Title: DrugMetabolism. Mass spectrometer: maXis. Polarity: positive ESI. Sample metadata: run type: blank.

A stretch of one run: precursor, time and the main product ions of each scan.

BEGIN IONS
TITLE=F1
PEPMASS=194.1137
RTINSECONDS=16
124.963 8
136.045 8
157.997 10
170.973 12
194.118 100
END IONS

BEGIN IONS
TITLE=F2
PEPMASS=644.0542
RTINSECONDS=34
226.948 100
400.902 92
504.770 51
593.849 65
600.782 76
602.033 76
641.514 87
END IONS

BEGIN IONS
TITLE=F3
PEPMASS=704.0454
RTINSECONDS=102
342.842 3
521.902 3
601.901 4
644.008 100
645.009 18
645.374 4
END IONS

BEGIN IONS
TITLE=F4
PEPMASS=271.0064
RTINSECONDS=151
92.049 8
108.042 8
116.027 3
117.031 3
155.969 3
156.010 100
157.009 15
215.987 3
END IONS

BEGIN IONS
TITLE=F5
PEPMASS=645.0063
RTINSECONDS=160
200.951 68
262.923 65
273.186 78
297.027 84
408.923 95
454.861 100
500.969 100
512.822 51
539.803 49
540.920 54
550.901 51
553.980 59
582.877 51
END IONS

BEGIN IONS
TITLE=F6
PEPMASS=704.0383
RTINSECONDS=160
216.116 3
339.864 3
354.974 4
412.804 3
447.033 3
461.195 4
461.515 3
462.801 3
482.785 5
498.792 3
640.535 3
643.901 3
644.011 100
645.029 11
646.055 4
648.508 4
677.990 3
683.948 3
END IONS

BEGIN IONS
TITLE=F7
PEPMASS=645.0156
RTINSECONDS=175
178.909 18
329.235 33
352.903 23
356.853 42
373.809 24
468.908 17
472.855 21
500.109 17
509.901 26
513.100 15
524.825 24
526.939 21
528.813 18
582.687 26
604.328 15
643.356 14
645.020 100
END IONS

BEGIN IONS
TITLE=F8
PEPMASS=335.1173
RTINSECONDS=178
83.021 4
219.095 4
231.045 4
256.951 3
261.073 5
262.089 6
265.082 9
272.840 4
272.999 3
274.097 4
278.918 4
294.079 4
308.988 4
315.013 4
335.118 100
END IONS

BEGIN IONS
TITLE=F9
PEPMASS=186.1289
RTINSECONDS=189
75.024 15
83.087 5
102.969 7
107.050 12
111.061 3
123.114 6
127.091 27
145.003 7
145.105 30
163.113 100
164.054 3
164.121 15
181.123 19
182.123 6
186.132 22
END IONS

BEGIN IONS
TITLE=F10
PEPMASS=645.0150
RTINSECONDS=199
332.834 27
347.159 18
350.823 22
380.805 34
400.163 33
407.173 29
444.827 25
474.882 34
482.905 31
485.117 29
494.285 25
504.490 42
512.839 19
526.894 18
550.782 20
571.844 25
606.182 24
645.010 100
END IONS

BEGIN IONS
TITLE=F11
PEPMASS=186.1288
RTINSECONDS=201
83.084 6
91.936 8
93.036 9
114.963 12
116.948 10
127.091 38
145.100 42
159.007 6
162.996 6
163.113 100
164.115 5
181.120 14
182.123 7
END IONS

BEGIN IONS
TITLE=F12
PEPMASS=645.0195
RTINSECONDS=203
224.025 82
342.802 60
391.980 45
406.824 72
438.832 62
452.916 58
468.006 47
490.109 70
492.950 47
496.831 75
497.002 77
502.899 82
514.915 77
558.727 92
586.780 68
588.863 65
643.108 100
645.022 52
END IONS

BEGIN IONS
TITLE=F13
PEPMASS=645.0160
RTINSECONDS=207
86.094 37
320.874 26
324.180 41
336.869 45
353.069 20
356.750 18
404.898 19
424.875 17
454.860 32
455.836 24
499.147 31
509.840 27
537.882 19
565.223 29
587.786 31
615.008 32
643.441 18
645.013 100
END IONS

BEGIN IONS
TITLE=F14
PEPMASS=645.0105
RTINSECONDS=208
80.949 51
135.088 32
222.871 32
290.881 33
302.818 34
306.155 45
332.812 55
338.050 40
341.795 34
378.928 36
406.973 34
459.898 33
520.803 34
522.936 37
542.795 36
559.767 36
601.007 33
645.011 100
END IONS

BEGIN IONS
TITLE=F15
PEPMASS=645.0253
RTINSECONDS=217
147.031 74
418.999 49
423.807 51
475.786 54
478.905 82
500.880 100
543.780 51
544.669 67
585.766 44
595.936 41
596.876 49
600.932 67
601.354 69
606.997 77
624.028 41
643.331 54
645.020 92
END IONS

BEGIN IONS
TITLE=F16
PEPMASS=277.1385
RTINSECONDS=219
184.888 7
194.862 3
223.079 6
277.139 100
END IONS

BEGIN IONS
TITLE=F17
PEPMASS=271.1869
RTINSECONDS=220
144.990 6
195.136 18
211.847 5
271.187 100
END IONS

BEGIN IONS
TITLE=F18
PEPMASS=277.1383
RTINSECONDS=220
80.944 4
120.080 9
126.971 5
193.052 6
208.886 6
230.956 8
231.971 7
257.266 10
274.275 8
275.280 10
277.142 100
END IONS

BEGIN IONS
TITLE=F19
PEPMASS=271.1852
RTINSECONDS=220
149.020 9
149.091 10
225.186 8
226.192 10
229.854 8
230.898 12
271.187 100
END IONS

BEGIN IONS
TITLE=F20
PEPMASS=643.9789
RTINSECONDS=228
135.009 66
216.921 57
271.984 51
272.938 47
283.854 83
328.955 49
336.864 66
389.837 49
439.050 45
462.997 45
480.341 74
505.995 100
522.740 77
542.745 49
544.931 72
566.705 79
583.126 57
583.993 60
END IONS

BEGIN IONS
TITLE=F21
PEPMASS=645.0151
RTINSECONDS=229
305.124 59
344.884 64
446.934 77
532.931 100
542.025 62
556.759 77
558.989 64
559.851 44
564.709 92
END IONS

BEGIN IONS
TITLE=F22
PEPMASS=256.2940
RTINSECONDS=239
80.946 16
82.945 16
83.020 21
127.101 4
159.016 8
170.980 5
177.027 8
194.998 6
195.136 14
196.977 11
206.022 5
213.006 8
216.069 5
220.128 4
224.151 6
237.213 8
243.129 5
256.298 100
END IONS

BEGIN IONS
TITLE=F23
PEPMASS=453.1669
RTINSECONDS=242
214.917 5
258.817 7
259.090 7
260.208 12
270.980 12
273.149 7
340.859 8
349.031 9
376.247 9
377.199 6
395.030 10
396.462 13
433.162 8
453.168 100
END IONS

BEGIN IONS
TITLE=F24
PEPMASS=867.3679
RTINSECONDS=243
90.977 4
383.157 4
436.996 6
437.190 8
453.164 100
454.072 5
454.173 32
455.170 23
456.171 4
456.193 4
587.540 5
617.153 4
656.772 5
752.039 4
753.103 5
760.184 5
855.807 5
859.706 7
END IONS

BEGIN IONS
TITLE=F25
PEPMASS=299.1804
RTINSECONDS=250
80.947 6
172.102 9
173.150 7
181.013 6
218.910 6
232.876 5
237.182 7
248.100 10
253.178 7
255.029 4
256.905 7
274.951 7
299.179 100
END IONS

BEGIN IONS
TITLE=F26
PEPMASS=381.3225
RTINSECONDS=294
82.944 6
100.108 5
126.044 6
141.072 7
149.022 8
149.136 6
175.028 6
195.120 5
237.882 7
241.154 8
269.150 6
341.137 6
343.220 4
359.328 4
363.316 6
366.009 6
367.760 5
381.327 100
END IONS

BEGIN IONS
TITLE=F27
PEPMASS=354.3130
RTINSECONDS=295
75.024 15
95.010 9
102.043 9
103.058 11
119.083 10
121.065 23
131.092 20
137.053 11
141.163 9
147.080 21
166.093 15
207.172 13
207.210 12
295.159 10
313.291 28
329.286 11
331.302 100
332.297 35
END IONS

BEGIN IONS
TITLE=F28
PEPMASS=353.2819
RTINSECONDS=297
75.027 24
83.083 12
95.012 13
99.060 25
113.077 11
117.077 13
131.086 9
135.083 19
153.166 9
169.190 9
191.139 9
259.208 10
273.247 10
313.285 21
314.289 9
331.264 26
331.301 100
353.285 20
END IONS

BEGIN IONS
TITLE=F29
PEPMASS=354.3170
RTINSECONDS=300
77.006 11
89.040 7
113.076 12
121.066 13
141.124 9
147.090 8
155.126 8
251.189 9
307.166 11
310.902 10
313.291 40
314.289 7
315.298 9
323.764 16
331.305 100
332.297 22
349.311 13
354.319 99
END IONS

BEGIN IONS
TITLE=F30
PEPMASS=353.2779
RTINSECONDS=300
77.005 20
95.015 12
113.075 9
114.075 9
117.071 11
121.067 15
129.075 18
131.088 23
141.110 16
142.142 9
230.140 11
267.249 8
295.291 14
313.287 47
331.306 100
332.302 25
349.320 17
351.129 9
END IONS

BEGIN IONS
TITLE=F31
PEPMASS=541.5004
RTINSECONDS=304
128.953 13
196.867 13
253.004 12
277.907 11
289.213 10
355.143 9
357.301 9
360.767 7
372.987 11
379.318 7
385.810 11
483.668 8
506.430 5
521.416 13
524.501 6
538.586 6
539.291 10
541.502 100
END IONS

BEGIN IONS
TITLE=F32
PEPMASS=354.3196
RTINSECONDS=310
77.004 17
96.923 9
99.058 9
113.075 21
117.071 14
131.087 18
147.080 22
182.979 7
295.277 17
313.291 45
314.295 7
315.302 10
331.303 100
332.305 23
333.298 9
338.340 17
349.305 9
354.318 52
END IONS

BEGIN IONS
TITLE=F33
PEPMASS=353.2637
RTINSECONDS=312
77.005 14
95.016 6
101.042 6
111.112 5
117.074 12
125.080 4
127.093 12
131.090 4
135.088 7
141.108 4
313.291 38
331.303 49
331.919 6
332.303 14
349.313 6
350.319 9
351.247 5
353.265 100
END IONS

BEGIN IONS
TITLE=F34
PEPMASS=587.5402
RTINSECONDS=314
80.945 6
173.017 7
240.898 6
264.007 9
281.111 9
304.282 5
343.201 5
352.745 8
369.191 6
387.242 6
404.699 8
433.837 6
460.965 6
487.122 6
487.380 6
548.612 7
569.463 9
587.542 100
END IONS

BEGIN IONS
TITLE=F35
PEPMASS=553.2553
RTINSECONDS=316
183.203 5
198.979 5
223.056 6
263.115 5
284.916 5
305.226 4
353.273 5
381.254 6
393.013 6
467.698 5
471.041 8
471.073 4
471.411 5
484.329 6
510.376 6
550.632 33
551.630 19
553.256 100
END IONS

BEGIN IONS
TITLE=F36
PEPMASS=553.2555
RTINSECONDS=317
158.962 6
180.877 7
259.948 6
369.039 7
371.092 12
376.318 11
384.926 6
389.160 6
402.753 6
420.773 6
422.085 6
466.126 6
513.028 8
515.172 7
550.626 44
551.364 7
551.646 8
553.257 100
END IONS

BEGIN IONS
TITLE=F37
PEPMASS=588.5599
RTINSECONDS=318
216.093 8
238.903 9
299.138 11
314.287 11
410.321 17
450.743 6
451.869 10
508.770 6
521.199 7
534.177 8
540.074 5
544.923 8
545.852 8
561.718 8
567.811 9
575.165 5
586.421 5
588.561 100
END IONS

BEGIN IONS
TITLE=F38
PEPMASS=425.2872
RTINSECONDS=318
186.943 11
233.156 5
259.114 11
307.231 7
319.291 5
395.228 5
405.144 9
423.227 6
425.288 100
END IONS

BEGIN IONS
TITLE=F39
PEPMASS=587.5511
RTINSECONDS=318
140.901 6
174.018 6
262.820 6
267.017 5
270.977 7
299.142 5
305.238 4
320.813 6
329.160 6
335.942 7
347.181 3
350.010 5
368.787 7
376.312 4
451.320 5
585.287 4
587.548 100
END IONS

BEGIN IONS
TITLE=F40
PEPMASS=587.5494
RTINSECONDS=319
127.074 8
135.040 5
247.207 4
273.946 9
299.145 10
301.181 7
316.772 4
351.178 4
420.108 9
459.130 3
501.901 4
517.768 5
538.194 4
544.744 4
545.732 6
561.629 3
585.270 3
587.550 100
END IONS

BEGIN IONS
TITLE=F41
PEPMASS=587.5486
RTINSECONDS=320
176.057 18
182.104 5
184.879 4
187.898 6
196.170 5
274.092 6
352.147 4
373.316 9
396.923 3
405.082 5
422.856 5
435.319 4
447.303 3
456.222 3
525.227 6
585.296 5
585.458 4
587.550 100
END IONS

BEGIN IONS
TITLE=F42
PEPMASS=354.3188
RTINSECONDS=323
75.025 20
85.046 12
113.077 13
125.093 11
127.083 10
129.078 12
145.100 10
147.078 20
149.095 18
158.961 13
189.169 10
295.284 10
313.289 40
314.292 18
331.302 100
332.299 27
349.309 16
354.316 33
END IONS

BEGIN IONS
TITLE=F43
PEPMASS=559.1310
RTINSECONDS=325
219.925 2
221.996 3
242.869 3
243.835 3
251.136 3
268.997 5
297.082 3
299.053 2
301.051 3
355.065 6
357.058 6
372.104 3
373.094 3
374.090 4
477.482 3
515.055 4
557.355 5
559.130 100
END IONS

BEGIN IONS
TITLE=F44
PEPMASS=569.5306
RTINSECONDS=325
109.030 6
123.079 7
174.013 6
206.896 7
236.822 7
284.261 7
301.308 6
310.319 8
313.287 6
314.763 7
318.250 10
342.776 6
487.378 6
520.141 6
551.529 9
566.552 11
566.591 7
569.532 100
END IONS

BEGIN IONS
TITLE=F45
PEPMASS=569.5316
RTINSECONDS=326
175.155 2
255.083 2
270.772 2
282.280 3
284.290 3
295.277 3
300.309 6
310.199 2
311.302 2
313.270 3
511.065 3
551.529 12
552.522 10
566.378 2
566.459 2
566.541 3
566.577 10
569.532 100
END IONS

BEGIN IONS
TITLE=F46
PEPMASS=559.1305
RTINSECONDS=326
221.113 4
239.122 5
261.095 4
284.035 4
284.299 4
301.210 36
302.215 10
309.173 4
334.219 5
355.072 9
360.068 5
497.379 4
501.182 5
512.874 7
519.261 8
519.334 4
557.495 6
559.130 100
END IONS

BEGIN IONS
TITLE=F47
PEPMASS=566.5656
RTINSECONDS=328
202.157 22
269.909 14
275.093 19
281.293 42
282.280 74
283.287 17
299.235 16
299.302 80
309.318 66
310.306 100
311.309 27
327.335 39
331.307 14
332.948 15
388.791 24
423.257 22
503.665 14
541.658 21
END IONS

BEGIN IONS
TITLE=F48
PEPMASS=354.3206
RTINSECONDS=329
77.004 16
83.085 9
99.059 12
101.042 15
111.088 8
111.113 7
113.077 11
145.103 12
147.082 16
235.232 7
298.225 7
313.293 23
331.302 100
332.299 15
332.915 7
333.296 7
349.314 14
354.317 48
END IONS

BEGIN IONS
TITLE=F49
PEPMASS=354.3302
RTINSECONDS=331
75.025 10
95.015 9
97.052 11
103.060 9
117.070 20
125.128 17
129.072 9
135.058 9
147.078 10
290.810 12
295.280 12
296.282 12
311.310 9
313.291 42
331.301 100
332.310 31
333.289 11
349.312 14
END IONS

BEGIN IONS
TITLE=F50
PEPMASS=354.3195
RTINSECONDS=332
75.025 12
77.006 21
93.037 9
99.061 22
100.063 10
101.041 17
113.076 22
117.068 15
131.086 17
245.224 11
258.835 10
295.274 9
313.289 38
314.292 13
331.301 100
332.296 35
349.321 11
354.319 29
END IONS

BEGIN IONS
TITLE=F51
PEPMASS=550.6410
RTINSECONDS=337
80.945 78
118.969 53
276.914 61
318.997 57
337.324 37
338.971 49
346.788 59
355.082 61
370.317 75
427.767 45
455.699 59
462.307 55
489.252 43
510.016 63
511.295 37
512.287 41
548.483 53
548.613 100
END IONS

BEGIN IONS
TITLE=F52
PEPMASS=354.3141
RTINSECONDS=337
75.024 12
77.005 33
80.945 16
101.044 16
108.092 15
111.117 19
113.075 26
125.129 11
131.088 19
209.187 10
258.867 11
307.182 12
313.293 36
327.783 11
331.298 100
332.302 25
349.307 27
354.315 46
END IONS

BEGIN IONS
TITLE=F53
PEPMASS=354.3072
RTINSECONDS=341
75.024 22
77.004 23
80.949 13
97.100 9
101.042 12
111.113 10
113.079 20
117.071 13
131.084 17
135.083 15
147.087 11
197.178 11
295.279 12
313.290 73
325.691 10
331.300 100
332.305 16
352.345 10
END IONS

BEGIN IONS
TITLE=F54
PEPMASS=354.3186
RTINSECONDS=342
77.004 20
95.016 6
99.061 11
101.039 6
113.076 13
117.070 15
129.068 10
132.090 6
149.077 6
249.215 7
294.852 7
295.275 8
313.288 50
314.294 10
331.303 100
332.311 19
350.315 6
354.315 60
END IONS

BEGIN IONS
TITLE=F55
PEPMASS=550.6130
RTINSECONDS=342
193.084 93
195.058 50
207.041 55
227.027 73
253.828 95
256.816 58
279.200 78
291.106 100
309.157 58
322.103 85
358.875 70
360.772 58
387.240 75
389.765 55
436.235 58
511.307 85
547.468 63
548.086 70
END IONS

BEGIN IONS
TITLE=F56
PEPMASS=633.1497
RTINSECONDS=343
199.125 7
203.063 11
223.064 6
225.039 7
225.069 6
282.049 7
284.043 7
327.778 8
328.830 7
355.074 7
371.107 6
373.095 10
406.828 7
464.239 8
519.163 6
553.942 6
629.556 10
633.147 100
END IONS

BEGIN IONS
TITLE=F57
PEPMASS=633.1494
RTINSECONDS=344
149.044 2
189.020 2
223.060 2
223.078 2
225.044 2
268.988 2
299.075 3
355.064 3
356.075 4
358.064 3
359.061 2
371.099 6
372.098 4
373.099 5
431.088 3
446.118 3
447.121 2
633.152 100
END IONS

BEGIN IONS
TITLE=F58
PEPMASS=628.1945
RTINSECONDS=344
207.030 10
208.024 9
223.061 48
266.999 14
281.054 12
285.004 14
297.081 9
299.059 15
341.007 8
355.068 100
356.069 61
357.067 25
371.099 86
372.097 38
373.089 20
374.093 11
429.097 13
445.123 14
END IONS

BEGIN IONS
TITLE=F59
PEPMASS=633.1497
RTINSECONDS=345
174.041 2
223.061 5
247.874 2
267.997 2
300.068 2
355.078 4
356.069 2
357.068 5
362.793 2
371.101 2
372.104 5
373.095 3
373.245 2
374.102 2
447.117 5
468.816 2
595.129 2
633.150 100
END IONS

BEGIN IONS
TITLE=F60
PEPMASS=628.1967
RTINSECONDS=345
223.061 18
225.038 12
266.992 20
268.982 18
282.059 12
285.004 11
286.004 20
299.059 35
355.064 95
356.068 26
359.029 22
371.098 100
372.105 20
373.091 23
429.088 24
431.084 14
445.123 27
447.119 17
END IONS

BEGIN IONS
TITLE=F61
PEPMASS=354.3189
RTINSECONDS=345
75.025 23
77.893 8
101.040 8
111.061 9
113.075 8
131.088 17
147.085 34
161.099 10
181.192 8
236.920 9
295.277 15
313.288 43
331.301 100
332.272 9
332.305 21
334.302 9
349.307 18
354.319 49
END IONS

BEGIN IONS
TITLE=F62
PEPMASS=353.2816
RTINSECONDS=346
75.025 9
95.015 18
99.061 14
117.071 14
125.137 14
127.092 15
131.086 16
147.082 15
295.278 18
295.735 8
305.206 12
313.292 32
331.268 21
331.304 100
332.303 14
333.181 9
337.861 8
339.248 9
END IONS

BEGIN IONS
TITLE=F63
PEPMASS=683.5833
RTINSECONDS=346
190.889 4
196.856 4
211.086 5
323.224 4
342.775 4
353.282 100
354.283 28
355.234 6
355.299 14
394.297 4
416.182 4
419.242 6
489.148 4
492.294 4
642.228 4
680.351 4
680.423 4
681.349 4
END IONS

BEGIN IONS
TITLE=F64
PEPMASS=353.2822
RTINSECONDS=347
77.007 8
89.042 9
99.059 11
113.055 10
117.074 15
121.071 9
213.987 10
231.203 9
292.154 8
295.284 21
310.317 10
313.236 8
313.296 20
314.291 13
331.303 58
332.298 11
351.252 9
353.280 100
END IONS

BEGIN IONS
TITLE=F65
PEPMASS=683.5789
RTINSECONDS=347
160.083 6
164.114 4
325.762 6
353.286 100
354.286 37
355.288 11
399.181 4
424.327 4
463.807 4
479.699 4
525.104 5
551.394 4
641.263 4
648.166 5
664.519 4
675.102 4
681.218 4
681.541 4
END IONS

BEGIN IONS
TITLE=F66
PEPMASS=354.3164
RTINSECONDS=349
77.004 18
93.039 8
97.044 9
107.058 11
113.076 23
113.134 9
117.072 18
121.068 21
131.091 29
147.082 15
173.130 8
282.239 9
313.289 49
314.294 19
331.300 100
332.303 43
349.309 27
354.318 58
END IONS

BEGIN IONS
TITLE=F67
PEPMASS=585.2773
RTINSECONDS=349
83.085 14
131.081 12
190.902 11
208.111 6
232.006 11
233.035 9
233.123 6
277.143 11
285.119 11
290.132 7
299.139 100
300.130 9
302.227 7
382.305 10
548.256 7
577.983 10
582.553 7
583.361 7
END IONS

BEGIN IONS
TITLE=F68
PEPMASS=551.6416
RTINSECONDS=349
80.948 76
89.059 84
181.079 71
222.907 64
223.063 98
280.267 87
296.292 80
298.336 64
299.350 67
325.159 69
359.335 67
393.015 98
424.309 84
494.010 82
507.259 76
511.293 87
548.437 100
548.561 76
END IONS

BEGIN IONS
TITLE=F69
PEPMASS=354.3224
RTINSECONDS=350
95.016 16
107.065 14
111.059 9
113.077 23
131.085 20
146.939 8
147.080 22
161.097 8
242.849 10
249.212 10
269.069 11
295.280 23
313.293 42
313.913 10
314.291 22
331.300 100
332.305 25
354.319 91
END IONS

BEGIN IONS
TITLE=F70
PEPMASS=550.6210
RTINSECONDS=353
184.880 6
218.917 4
284.849 4
295.081 5
296.267 5
298.348 5
311.139 8
366.772 4
368.790 5
373.260 4
381.308 4
393.837 4
449.707 7
477.320 4
490.413 5
533.398 6
547.558 5
550.629 100
END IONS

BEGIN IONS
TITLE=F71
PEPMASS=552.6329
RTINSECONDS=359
82.944 4
190.902 3
196.867 6
217.082 5
282.272 4
284.826 5
296.293 5
298.348 5
300.021 4
314.329 4
326.734 4
381.295 3
503.826 5
546.987 4
549.369 4
550.342 3
550.627 100
552.634 16
END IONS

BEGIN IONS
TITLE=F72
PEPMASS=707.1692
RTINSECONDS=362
80.945 8
117.959 4
191.050 5
226.040 4
276.810 5
278.902 5
292.295 5
297.105 5
337.200 5
359.030 6
362.030 6
371.099 7
374.044 5
431.089 8
445.123 5
539.099 5
647.560 5
707.168 100
END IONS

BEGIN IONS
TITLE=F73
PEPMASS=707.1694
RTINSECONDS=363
168.053 2
223.065 2
225.057 2
230.888 2
281.054 2
284.040 1
297.077 2
355.065 2
357.074 1
358.061 1
371.105 2
372.096 2
373.102 3
447.126 2
448.122 2
449.115 1
703.465 1
707.170 100
END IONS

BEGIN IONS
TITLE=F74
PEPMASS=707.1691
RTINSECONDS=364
112.014 1
223.058 4
285.007 1
299.073 2
300.052 2
356.084 4
359.018 2
361.031 2
371.100 2
372.101 1
373.096 7
429.088 2
431.088 2
432.079 2
447.124 2
587.562 2
659.372 2
707.167 100
END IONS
